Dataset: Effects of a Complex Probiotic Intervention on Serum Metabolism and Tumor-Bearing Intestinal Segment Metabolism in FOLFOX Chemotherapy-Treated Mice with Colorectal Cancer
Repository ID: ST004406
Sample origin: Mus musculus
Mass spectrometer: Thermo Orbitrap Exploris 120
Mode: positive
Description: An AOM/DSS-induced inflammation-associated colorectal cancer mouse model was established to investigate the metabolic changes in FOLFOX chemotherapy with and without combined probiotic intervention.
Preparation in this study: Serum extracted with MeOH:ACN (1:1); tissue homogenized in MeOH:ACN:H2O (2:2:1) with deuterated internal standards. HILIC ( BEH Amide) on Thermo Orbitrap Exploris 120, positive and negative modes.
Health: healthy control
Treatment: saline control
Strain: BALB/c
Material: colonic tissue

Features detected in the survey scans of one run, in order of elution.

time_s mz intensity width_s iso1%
274 294.071 2.4e5 5 -
274 378.230 3.5e5 3 -
275 415.135 1.0e6 4 18
275 463.587 8.4e5 2 99
275 694.715 7.1e5 3 115
275 1019.405 2.8e5 7 -
275 357.934 2.5e5 19 -
276 234.087 3.4e5 7 -
276 325.092 1.3e6 5 -
276 893.459 1.1e6 3 136
276 385.059 2.9e5 6 -
277 455.155 8.4e5 5 29
277 86.096 7.9e5 10 -
277 524.957 7.6e5 2 -
277 1045.534 6.6e5 3 52
277 955.150 5.3e5 3 -
277 304.098 4.7e5 7 -
277 796.225 4.7e5 7 -
277 1114.316 3.6e5 4 -
277 587.039 3.3e5 7 -
277 503.072 2.8e5 6 -
277 465.025 2.2e5 6 -
278 286.087 3.1e6 9 13
278 125.000 1.3e6 7 -
278 347.074 1.0e6 8 -
278 366.053 7.5e5 9 -
278 98.985 7.5e5 7 -
278 394.087 5.1e5 4 -
278 585.074 5.0e5 5 -
278 405.095 3.2e5 5 -
278 507.073 3.2e5 5 -
278 643.970 3.0e5 2 -
278 916.275 2.6e5 6 -
278 204.147 2.6e5 17 -
278 423.991 2.5e5 11 -
278 185.071 3.7e6 6 -
278 222.029 2.7e6 9 -
278 342.017 2.1e6 7 -
278 340.028 2.1e6 13 -
278 887.455 2.1e6 3 140
278 487.098 1.5e6 6 -
278 427.108 1.3e6 5 12
278 304.032 1.0e6 8 -
278 863.776 9.6e5 3 101
278 389.121 8.2e5 6 -
278 352.064 5.9e5 9 -
278 499.973 4.5e5 7 -
278 916.496 4.4e5 5 -
278 341.988 4.4e5 12 -
278 992.926 3.9e5 5 -
278 882.267 3.1e5 6 -
278 550.206 2.7e5 3 -
278 556.820 2.4e5 12 -
278 425.045 2.2e5 3 -
278 606.134 2.2e5 3 -
279 363.999 4.9e5 11 -
279 882.491 3.8e5 6 -
279 198.088 2.8e5 8 -
280 1041.884 3.5e5 3 -
280 521.968 2.8e5 10 -
280 345.078 1.6e6 5 16
280 184.096 1.1e6 6 -
280 184.041 7.6e5 7 -
280 184.046 6.4e5 5 -
280 717.704 5.5e5 2 128
280 443.965 4.1e5 10 -
280 393.235 3.9e5 3 -
280 262.032 3.6e5 9 -
280 695.955 2.5e5 4 -
280 515.933 2.3e5 5 152
281 184.011 6.5e5 9 -
281 486.254 3.9e5 3 -
281 421.983 3.5e5 9 -
281 696.157 2.7e5 3 -
282 375.224 1.3e6 3 -
282 437.261 2.2e6 3 46
282 326.014 7.3e5 11 -
282 478.769 6.4e5 5 50
282 760.929 2.7e5 4 -
282 334.053 2.4e5 13 -
283 442.747 4.1e5 3 42
283 760.803 3.6e5 6 -
283 451.240 2.5e5 9 -
284 203.007 2.2e5 36 -
285 380.858 2.2e5 31 -
286 413.256 2.2e5 3 -
286 300.682 6.0e5 3 31
286 673.299 4.1e5 3 72
286 664.786 2.6e5 3 85
287 480.777 4.9e5 3 47
287 243.170 3.4e5 4 -
287 358.185 3.2e5 5 -
288 328.695 1.4e6 3 31
288 132.077 1.3e6 37 6
288 197.101 6.3e5 9 -
288 295.078 2.7e5 7 -
288 191.139 2.5e5 14 -
289 116.070 2.3e6 33 6
289 104.107 2.2e6 36 -
289 133.097 1.4e6 19 6
289 128.070 4.5e5 32 -
289 157.108 2.3e5 15 -
289 130.097 2.2e5 15 -
290 114.066 2.7e6 7 -
290 170.092 5.9e5 29 10
290 115.086 3.1e5 31 -
290 189.134 2.1e6 18 8
290 176.116 1.5e6 14 4
290 804.062 2.8e5 4 123
291 158.092 2.4e6 14 7
291 561.285 4.8e5 4 53
292 301.152 1.6e6 3 9
292 130.086 1.4e6 12 6
292 84.081 6.0e5 12 -
292 169.094 3.4e5 7 -
292 364.203 3.5e5 3 50
292 305.186 3.5e5 32 -
292 279.686 2.8e5 7 39
292 205.154 2.3e5 16 -
293 325.160 9.4e5 7 14
294 175.108 6.9e5 16 -
294 185.115 2.9e5 9 -
294 252.163 2.3e5 6 -
294 704.841 2.6e5 7 78
295 514.292 3.2e5 5 54
295 434.741 2.6e5 4 39
296 491.762 3.7e5 3 36
297 122.081 1.1e6 40 -
297 148.060 9.5e5 31 6
297 110.071 5.9e5 29 -
297 120.065 3.9e5 32 -
297 240.111 3.7e5 3 -
297 304.679 2.5e5 6 -
297 916.721 2.3e5 6 -
297 341.218 3.9e5 10 15
297 916.388 3.7e5 5 -
297 385.716 2.7e5 3 43
297 166.086 2.6e5 97 -
297 427.733 2.6e5 3 39
297 916.278 2.5e5 7 106
298 161.128 2.6e6 4 7
298 233.642 3.2e5 5 -
298 144.102 2.8e5 5 -
299 228.134 2.2e5 7 29
302 175.143 6.7e5 8 12
302 152.070 5.3e5 94 -
302 226.180 3.5e5 36 -
303 357.249 3.1e6 5 18
303 262.907 3.7e5 34 -
303 151.061 3.6e5 95 -
303 208.155 3.2e5 13 -
303 175.110 2.4e5 14 -
303 139.050 2.2e5 35 -
304 243.157 7.8e5 3 24
306 369.249 1.6e6 6 20
306 188.176 1.1e6 36 -
307 74.060 4.4e5 36 -
308 251.166 2.6e5 7 20
308 114.066 3.2e6 43 -
308 151.625 6.8e5 6 14
308 106.086 3.4e5 40 -
308 278.881 3.3e5 34 -
308 288.253 2.9e5 51 18
308 126.055 2.3e5 41 -
309 104.070 5.8e5 37 -
309 228.196 5.5e5 33 14
309 300.891 2.8e5 22 -
309 165.102 2.7e5 89 -
310 276.196 4.7e5 32 20
310 125.107 2.9e5 31 -
310 123.055 2.8e5 36 -
313 97.076 1.4e6 39 6
313 142.948 7.3e5 31 -
313 158.922 4.4e5 37 -
313 219.174 2.3e5 9 -
313 137.107 2.8e5 26 -
314 236.899 2.4e5 17 -
315 220.925 4.3e5 17 -
315 164.930 3.4e5 27 -
315 165.138 2.6e5 15 12
315 177.138 2.5e5 21 -
316 72.081 7.7e5 48 -
316 120.081 4.5e5 25 8
316 180.904 3.1e5 22 -
316 146.980 6.5e5 51 5
316 89.107 6.3e5 43 5
319 146.165 4.7e5 22 8
321 83.060 3.3e6 17 -
326 130.159 9.5e5 14 8
336 74.096 1.5e6 17 -
342 74.097 2.2e6 4 -
344 74.096 2.5e6 3 -
349 104.107 9.5e5 19 -
353 83.060 1.8e6 9 -
357 104.107 8.3e5 5 -
